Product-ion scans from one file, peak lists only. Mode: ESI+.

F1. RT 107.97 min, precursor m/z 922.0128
pk 203.1428 1
pk 283.2399 1
pk 321.2360 1
pk 565.9493 1
pk 572.2777 1
pk 577.5059 1
pk 603.5357 1
pk 604.5339 1
pk 639.4996 1
pk 640.5049 1
pk 749.7042 1
pk 789.9802 1
pk 866.9380 1
pk 922.0084 100

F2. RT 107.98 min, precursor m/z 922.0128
pk 46.0649 1
pk 74.0955 2
pk 95.0839 1
pk 151.1120 1
pk 283.2017 1
pk 321.2393 2
pk 443.7779 1
pk 603.5391 1
pk 604.5256 1
pk 605.5415 1
pk 639.5023 1
pk 640.5009 1
pk 789.9886 1
pk 922.0068 100

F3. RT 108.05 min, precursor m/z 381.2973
pk 72.0877 5
pk 90.9757 9
pk 137.1318 12
pk 173.0965 12
pk 219.1385 12
pk 252.0112 5
pk 260.7760 19
pk 265.2655 9
pk 267.1646 5
pk 281.1098 5
pk 304.8439 8
pk 333.0479 14
pk 349.2320 8
pk 381.2971 100

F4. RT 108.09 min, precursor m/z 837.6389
pk 226.9487 3
pk 418.1997 1
pk 452.8591 1
pk 551.4877 2
pk 577.3312 1
pk 600.5007 1
pk 714.7993 1
pk 755.6230 1
pk 769.4694 1
pk 778.6173 1
pk 806.6476 1
pk 819.5616 1
pk 828.0336 1
pk 837.6363 100

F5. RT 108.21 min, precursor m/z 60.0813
pk 43.0186 4
pk 44.0502 100
pk 45.0578 14
pk 60.0815 15

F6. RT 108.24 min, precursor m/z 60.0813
pk 42.0346 3
pk 43.0174 3
pk 44.0503 100
pk 45.0580 29
pk 60.0811 21

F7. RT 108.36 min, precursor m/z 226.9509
pk 45.9787 7
pk 46.9876 11
pk 51.9391 4
pk 69.0713 5
pk 83.0872 7
pk 90.9769 100
pk 107.9861 6
pk 120.0551 6
pk 134.8664 2
pk 149.0240 7
pk 167.0209 29
pk 182.0871 2

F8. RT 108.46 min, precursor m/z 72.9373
pk 41.0402 9
pk 42.0335 22
pk 43.0179 10
pk 43.0357 4
pk 44.0502 83
pk 45.0520 6
pk 55.0547 19
pk 55.9349 100
pk 56.0487 8
pk 57.0577 5
pk 58.0528 6
pk 58.0647 8
pk 72.9374 74

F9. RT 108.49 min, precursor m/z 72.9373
pk 42.0335 15
pk 43.0185 28
pk 43.0385 13
pk 44.0500 83
pk 45.0519 6
pk 55.9343 93
pk 58.0603 5
pk 72.9369 100

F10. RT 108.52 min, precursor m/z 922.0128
pk 60.0553 2
pk 81.0692 1
pk 85.0666 1
pk 100.1108 1
pk 151.1090 1
pk 302.2110 1
pk 362.9246 1
pk 449.9543 1
pk 467.3629 1
pk 603.5307 1
pk 639.4910 1
pk 676.5548 1
pk 789.9802 1
pk 922.0080 100

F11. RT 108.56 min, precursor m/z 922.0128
pk 74.0981 1
pk 301.2173 1
pk 336.9178 1
pk 448.2184 1
pk 603.5363 1
pk 604.5217 1
pk 619.5598 1
pk 637.4901 1
pk 645.4856 1
pk 789.9711 1
pk 922.0083 100

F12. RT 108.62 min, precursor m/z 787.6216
pk 46.0592 3
pk 120.9645 1
pk 124.9987 2
pk 184.0727 19
pk 185.0757 5
pk 565.8490 1
pk 583.8802 1
pk 651.0593 1
pk 658.2241 2
pk 689.5921 1
pk 709.0302 2
pk 741.4357 3
pk 786.0339 1
pk 787.6185 100

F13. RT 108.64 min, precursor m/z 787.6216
pk 184.0721 18
pk 185.0719 3
pk 220.9326 1
pk 238.1089 1
pk 424.8963 1
pk 445.8443 2
pk 516.8336 1
pk 640.9216 1
pk 787.6194 100

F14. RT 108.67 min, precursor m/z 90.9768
pk 42.0307 5
pk 45.0348 8
pk 46.0661 4
pk 65.0294 27
pk 65.0396 100
pk 72.9388 10

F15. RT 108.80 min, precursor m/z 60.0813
pk 43.0190 8
pk 44.0501 100
pk 45.0581 28
pk 60.0813 24

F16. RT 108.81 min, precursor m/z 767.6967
pk 467.4073 68
pk 468.4119 100
pk 493.4226 50
pk 494.4265 100
pk 495.4390 17
pk 496.4426 27
pk 521.4542 32
pk 522.4583 81
pk 523.4623 16
pk 549.4861 42
pk 550.4898 90
pk 577.5154 16
pk 578.5200 46
pk 767.6932 22

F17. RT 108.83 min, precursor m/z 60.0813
pk 42.0341 2
pk 43.0189 9
pk 44.0502 100
pk 45.0581 42
pk 60.0810 8

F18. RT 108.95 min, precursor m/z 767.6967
pk 467.4080 54
pk 468.4123 100
pk 493.4226 53
pk 494.4260 90
pk 495.4358 21
pk 496.4417 19
pk 521.4548 25
pk 522.4583 44
pk 523.4665 13
pk 524.4739 17
pk 549.4883 18
pk 550.4892 48
pk 577.5164 23
pk 578.5223 61

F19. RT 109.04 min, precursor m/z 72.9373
pk 44.0499 61
pk 45.0150 3
pk 45.0309 3
pk 45.0528 14
pk 55.9345 78
pk 56.0486 7
pk 57.0581 10
pk 71.0722 11
pk 72.9372 100

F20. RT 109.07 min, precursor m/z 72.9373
pk 41.0377 6
pk 42.0339 46
pk 44.0495 100
pk 45.0339 17
pk 45.0537 11
pk 55.0181 4
pk 55.9345 75
pk 56.0500 18
pk 57.0579 9
pk 58.0601 5
pk 72.9369 83

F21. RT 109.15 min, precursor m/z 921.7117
pk 46.0655 43
pk 60.0796 65
pk 62.0601 48
pk 74.0957 47
pk 83.0858 65
pk 133.1023 51
pk 137.0940 55
pk 319.2225 48
pk 619.4690 100
pk 639.5061 67
pk 641.4484 63
pk 643.4677 41
pk 665.5006 52
pk 676.7582 40

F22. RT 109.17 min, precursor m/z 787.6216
pk 100.1116 5
pk 184.0708 22
pk 185.0766 6
pk 200.9561 2
pk 226.9527 1
pk 229.1888 1
pk 425.1053 1
pk 475.1410 1
pk 516.3044 1
pk 517.4698 2
pk 561.1843 2
pk 583.4864 1
pk 583.8668 3
pk 787.6186 100

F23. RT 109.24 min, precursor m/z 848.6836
pk 43.0168 1
pk 69.0695 1
pk 83.0848 1
pk 95.0833 1
pk 100.1125 17
pk 107.0867 1
pk 186.2193 1
pk 303.2250 1
pk 546.4523 1
pk 567.4364 2
pk 568.4403 1
pk 780.5516 7
pk 781.5549 2
pk 848.6802 100

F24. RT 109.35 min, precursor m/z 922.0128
pk 46.0671 2
pk 81.0688 1
pk 93.0708 2
pk 319.2196 1
pk 325.2098 1
pk 565.9590 1
pk 577.5112 1
pk 619.4685 1
pk 641.4622 1
pk 643.4719 2
pk 645.4842 1
pk 703.8943 1
pk 789.9733 1
pk 922.0086 100

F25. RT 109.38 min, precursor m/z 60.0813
pk 43.0188 10
pk 44.0503 100
pk 45.0575 41
pk 60.0812 19

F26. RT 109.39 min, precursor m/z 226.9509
pk 55.0541 5
pk 56.9639 9
pk 61.0404 13
pk 90.9767 100
pk 95.0864 3
pk 149.0045 11
pk 167.0177 3

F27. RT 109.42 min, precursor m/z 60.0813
pk 42.0345 3
pk 43.0182 8
pk 44.0500 100
pk 45.0581 45
pk 60.0817 14

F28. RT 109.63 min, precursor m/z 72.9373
pk 42.0349 37
pk 44.0503 100
pk 44.4589 2
pk 45.0529 8
pk 46.0641 4
pk 55.9341 33
pk 56.0502 12
pk 72.9373 76

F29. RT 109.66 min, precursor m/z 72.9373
pk 42.0337 52
pk 43.0367 12
pk 44.0502 58
pk 44.2279 2
pk 45.0331 18
pk 55.9348 56
pk 56.0488 6
pk 57.0585 26
pk 57.0809 2
pk 72.9370 100

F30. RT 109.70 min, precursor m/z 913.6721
pk 219.1701 1
pk 226.9491 3
pk 273.1835 2
pk 306.8971 1
pk 325.1871 2
pk 564.9127 1
pk 578.5149 1
pk 621.4752 1
pk 633.4284 1
pk 879.9973 1
pk 882.5075 1
pk 887.4088 3
pk 895.8195 1
pk 913.6678 100

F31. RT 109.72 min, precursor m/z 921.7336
pk 46.0659 18
pk 319.2211 3
pk 336.9576 1
pk 337.2724 1
pk 362.9209 1
pk 454.9392 1
pk 565.9634 1
pk 597.4808 1
pk 601.5093 1
pk 604.5232 1
pk 639.4962 2
pk 677.9886 1
pk 802.7305 1
pk 921.7315 100

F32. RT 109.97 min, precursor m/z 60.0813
pk 43.0194 2
pk 44.0501 100
pk 45.0577 35
pk 60.0809 18

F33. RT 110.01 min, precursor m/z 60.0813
pk 42.0349 4
pk 43.0180 6
pk 44.0503 100
pk 45.0579 35
pk 60.0813 21

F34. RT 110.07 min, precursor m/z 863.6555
pk 46.0670 2
pk 90.0919 2
pk 106.9507 2
pk 156.1330 3
pk 156.9868 1
pk 268.1374 1
pk 455.8640 1
pk 608.0136 1
pk 742.5976 2
pk 764.7808 1
pk 795.5192 1
pk 796.5250 1
pk 818.1777 1
pk 863.6517 100

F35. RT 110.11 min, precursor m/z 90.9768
pk 65.0374 100
pk 72.0802 46
pk 73.9285 30

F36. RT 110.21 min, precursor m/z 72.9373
pk 42.0351 12
pk 43.0191 4
pk 44.0500 82
pk 45.0529 7
pk 55.9350 100
pk 72.9371 72

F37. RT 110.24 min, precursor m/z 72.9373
pk 42.0336 37
pk 42.7388 2
pk 44.0504 100
pk 44.9965 12
pk 45.0335 6
pk 45.0613 3
pk 53.0386 10
pk 55.9348 76
pk 55.9580 5
pk 55.9985 2
pk 57.0569 15
pk 72.9382 67

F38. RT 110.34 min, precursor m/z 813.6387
pk 184.0725 7
pk 185.0738 2
pk 207.1678 1
pk 226.9413 1
pk 403.2379 1
pk 404.9150 3
pk 634.6224 1
pk 678.0902 2
pk 699.8443 1
pk 757.2058 1
pk 782.5785 1
pk 791.5317 1
pk 793.4518 1
pk 813.6355 100

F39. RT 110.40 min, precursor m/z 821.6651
pk 46.0659 34
pk 47.0688 6
pk 54.9328 1
pk 517.4156 1
pk 565.4205 1
pk 571.4745 1
pk 593.4384 1
pk 621.4838 2
pk 643.6740 1
pk 821.6614 100

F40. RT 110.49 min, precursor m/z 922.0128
pk 46.0648 2
pk 60.0816 1
pk 74.0960 2
pk 91.0535 1
pk 191.1746 1
pk 292.9229 1
pk 582.8793 1
pk 602.5213 1
pk 603.5217 1
pk 619.4743 1
pk 645.4841 1
pk 667.4600 1
pk 922.0085 100

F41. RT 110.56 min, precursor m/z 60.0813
pk 42.0350 3
pk 43.0171 2
pk 44.0502 100
pk 45.0577 24
pk 60.0811 31

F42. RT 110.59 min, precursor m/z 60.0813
pk 42.0340 3
pk 43.0177 4
pk 44.0501 100
pk 45.0580 27
pk 60.0807 15

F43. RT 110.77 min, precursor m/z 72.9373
pk 41.0387 4
pk 42.0353 15
pk 43.0191 3
pk 44.0502 92
pk 45.0329 8
pk 46.0655 16
pk 52.6439 4
pk 55.9348 100
pk 56.0492 21
pk 57.0588 39
pk 57.4390 4
pk 70.0633 6
pk 71.0729 10
pk 72.9371 64

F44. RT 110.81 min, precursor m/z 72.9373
pk 42.0340 39
pk 43.0168 1
pk 44.0495 36
pk 44.9960 2
pk 45.0139 5
pk 45.0334 2
pk 55.9348 61
pk 57.0582 5
pk 72.9369 100

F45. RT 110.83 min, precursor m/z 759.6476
pk 85.1026 3
pk 87.1005 3
pk 184.0725 19
pk 185.0750 5
pk 250.2518 2
pk 310.3086 3
pk 356.0712 3
pk 476.2963 1
pk 503.4019 1
pk 517.4159 3
pk 523.4651 2
pk 572.9109 2
pk 673.6440 2
pk 759.6435 100

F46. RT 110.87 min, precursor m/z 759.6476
pk 90.9757 1
pk 95.0863 6
pk 127.1442 1
pk 184.0723 22
pk 226.9486 1
pk 281.0516 1
pk 411.8382 1
pk 503.3915 2
pk 509.4474 1
pk 559.4699 1
pk 593.5539 2
pk 598.8675 1
pk 618.9559 1
pk 759.6448 100

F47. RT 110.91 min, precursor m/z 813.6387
pk 64.9777 1
pk 90.9762 1
pk 163.1437 1
pk 184.0712 5
pk 336.9225 1
pk 352.3558 1
pk 361.2659 1
pk 463.3177 1
pk 473.8464 1
pk 609.7945 1
pk 628.5366 1
pk 745.4676 1
pk 773.0027 1
pk 813.6349 100

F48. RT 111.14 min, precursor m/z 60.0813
pk 43.0416 3
pk 44.0499 100
pk 45.0581 30
pk 60.0809 8

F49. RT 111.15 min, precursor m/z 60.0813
pk 44.0501 100
pk 45.0577 28
pk 60.0812 12

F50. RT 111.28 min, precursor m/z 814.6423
pk 40.9609 7
pk 184.0711 8
pk 251.0899 2
pk 362.2774 4
pk 363.9249 2
pk 450.9132 1
pk 530.7699 1
pk 629.5444 1
pk 647.2768 1
pk 731.9585 2
pk 768.9108 2
pk 806.5209 1
pk 812.6336 1
pk 814.6388 100

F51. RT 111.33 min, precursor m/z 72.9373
pk 41.0692 6
pk 42.1704 2
pk 44.0505 90
pk 44.0817 2
pk 44.6872 2
pk 55.9351 64
pk 56.0500 24
pk 57.0473 3
pk 72.9371 100

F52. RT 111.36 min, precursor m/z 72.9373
pk 42.0334 33
pk 44.0136 12
pk 44.0502 100
pk 45.0338 5
pk 55.9345 76
pk 55.9750 2
pk 57.0548 12
pk 72.9373 49

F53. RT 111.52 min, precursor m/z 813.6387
pk 184.0723 13
pk 200.9489 3
pk 226.9476 1
pk 251.1286 1
pk 497.4213 1
pk 501.3095 3
pk 566.8721 1
pk 628.5288 2
pk 669.5025 1
pk 687.7394 3
pk 736.5548 1
pk 754.4807 1
pk 767.5792 2
pk 813.6352 100

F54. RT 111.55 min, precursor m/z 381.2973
pk 73.0385 33
pk 80.9479 49
pk 131.0287 46
pk 142.0192 19
pk 186.8589 30
pk 208.9527 13
pk 210.0541 18
pk 267.0632 17
pk 276.8011 13
pk 313.1880 16
pk 317.8726 19
pk 320.2765 23
pk 349.2293 15
pk 381.2944 100

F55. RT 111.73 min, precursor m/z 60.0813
pk 44.0501 100
pk 45.0577 31
pk 60.0816 6

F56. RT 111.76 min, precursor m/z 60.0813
pk 44.0503 100
pk 45.0581 35
pk 60.0807 22

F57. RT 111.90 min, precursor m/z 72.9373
pk 42.0337 7
pk 44.0500 100
pk 45.0524 5
pk 55.9348 46
pk 56.0503 4
pk 70.0656 5
pk 72.9370 39

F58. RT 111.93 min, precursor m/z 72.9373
pk 41.0403 11
pk 42.0330 3
pk 43.0169 4
pk 44.0137 14
pk 44.0497 71
pk 44.1439 1
pk 44.9962 2
pk 45.0332 2
pk 48.5412 2
pk 55.9345 27
pk 57.0573 8
pk 70.0639 7
pk 72.9376 100

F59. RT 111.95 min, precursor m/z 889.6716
pk 64.9770 1
pk 185.0959 2
pk 226.9479 1
pk 257.1932 1
pk 313.2738 1
pk 315.2698 1
pk 565.7383 1
pk 575.5013 1
pk 580.5245 1
pk 589.4619 1
pk 604.5316 2
pk 628.5267 1
pk 889.6659 100

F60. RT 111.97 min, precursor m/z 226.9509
pk 43.0535 4
pk 56.0500 5
pk 79.0159 4
pk 86.9256 11
pk 90.9772 100
pk 97.9401 3
pk 111.9848 4
pk 129.9831 4
pk 137.0102 6
pk 141.0878 3
pk 151.0075 3
pk 165.1109 2
pk 166.8734 3
pk 167.0181 11

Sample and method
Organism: Homo sapiens
Acquired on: 6545 Q-TOF LC/MS
Study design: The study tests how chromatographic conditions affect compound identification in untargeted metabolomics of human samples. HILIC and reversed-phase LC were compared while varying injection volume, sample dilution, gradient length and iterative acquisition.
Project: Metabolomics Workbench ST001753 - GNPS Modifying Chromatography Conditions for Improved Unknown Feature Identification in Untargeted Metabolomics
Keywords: GNPS
